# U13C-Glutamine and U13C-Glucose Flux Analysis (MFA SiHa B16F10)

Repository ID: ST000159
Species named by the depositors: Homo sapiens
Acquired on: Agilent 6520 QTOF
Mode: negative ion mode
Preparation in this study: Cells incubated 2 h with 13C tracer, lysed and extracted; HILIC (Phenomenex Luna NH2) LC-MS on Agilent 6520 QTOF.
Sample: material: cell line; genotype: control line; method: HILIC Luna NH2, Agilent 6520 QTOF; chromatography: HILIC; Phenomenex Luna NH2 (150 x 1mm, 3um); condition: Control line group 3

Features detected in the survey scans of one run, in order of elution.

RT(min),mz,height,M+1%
4.19,712.490,2.9e3,-
4.19,913.568,1.7e3,-
4.19,146.080,1.6e3,-
4.19,572.217,1.0e3,-
4.21,831.506,2.1e3,59
4.21,381.078,1.8e3,-
4.21,442.178,1.6e3,-
4.21,455.291,1.1e3,-
4.21,432.152,1.0e3,-
4.22,304.049,2.2e3,-
4.22,91.032,2.1e3,-
4.22,188.987,1.8e3,-
4.22,122.045,1.3e3,-
4.22,485.266,1.1e3,-
4.24,110.045,3.6e3,-
4.24,213.185,2.6e3,-
4.24,117.037,2.5e3,-
4.24,90.021,2.0e3,-
4.24,299.257,1.8e3,-
4.24,767.552,1.6e3,-
4.24,404.143,1.2e3,-
4.24,299.195,1.1e3,-
4.24,343.157,1.1e3,-
4.26,433.147,2.8e3,-
4.27,912.565,2.9e3,-
4.27,805.505,2.3e3,-
4.29,842.550,3.2e3,82
4.29,841.551,2.4e3,-
4.29,166.059,1.5e3,-
4.29,572.224,1.1e3,-
4.29,900.580,1.0e3,-
4.31,869.554,3.7e3,-
4.31,430.221,2.5e3,30
4.31,816.542,2.3e3,57
4.31,168.066,1.8e3,-
4.31,114.031,1.7e3,-
4.31,897.578,1.6e3,-
4.31,404.137,1.4e3,-
4.31,824.543,1.2e3,64
4.32,389.128,1.3e3,-
4.32,290.046,1.3e3,-
4.32,343.161,1.2e3,-
4.32,806.516,1.0e3,-
4.34,481.257,3.9e3,-
4.34,482.283,2.6e3,-
4.34,846.565,2.5e3,-
4.34,868.582,2.1e3,-
4.34,822.544,1.8e3,-
4.34,101.025,1.4e3,-
4.34,143.105,1.1e3,-
4.36,819.536,2.2e3,80
4.36,914.572,1.5e3,-
4.37,367.074,3.5e3,-
4.37,844.555,3.3e3,63
4.37,840.552,3.3e3,-
4.37,870.564,3.1e3,-
4.37,874.568,2.8e3,42
4.37,911.566,2.8e3,-
4.37,848.563,2.6e3,44
4.37,297.139,2.3e3,-
4.37,120.040,2.3e3,-
4.37,893.578,2.1e3,75
4.37,896.581,1.8e3,-
4.37,898.582,1.6e3,73
4.39,293.175,3.8e3,-
4.39,872.556,3.2e3,88
4.39,821.564,1.6e3,-
4.39,60.045,1.1e3,-
4.39,122.046,1.1e3,-
4.39,225.078,1.0e3,-
4.41,214.087,2.2e3,-
4.41,299.199,1.1e3,-
4.42,851.554,1.3e3,-
4.44,867.570,3.4e3,-
4.46,483.261,2.3e3,-
4.46,243.063,2.2e3,-
4.46,876.569,1.2e3,-
4.47,701.578,1.2e3,-
4.47,357.153,1.2e3,-
4.49,304.158,3.4e3,-
4.49,872.574,2.5e3,-
4.49,284.266,1.7e3,-
4.49,568.492,1.4e3,-
4.49,508.471,1.2e3,-
4.51,601.234,1.1e3,-
4.52,335.138,1.3e3,-
4.52,821.574,1.2e3,-
4.54,873.570,2.4e3,-
4.56,848.593,2.0e3,-
4.56,701.587,1.1e3,-
4.57,958.973,1.0e3,-
4.59,470.227,3.6e3,-
4.59,874.584,1.6e3,-
4.59,436.172,1.6e3,-
4.59,199.074,1.3e3,-
4.59,270.143,1.1e3,-
4.61,213.085,3.0e3,-
4.61,271.227,1.7e3,-
4.61,225.078,1.0e3,-
4.62,200.081,1.7e3,-
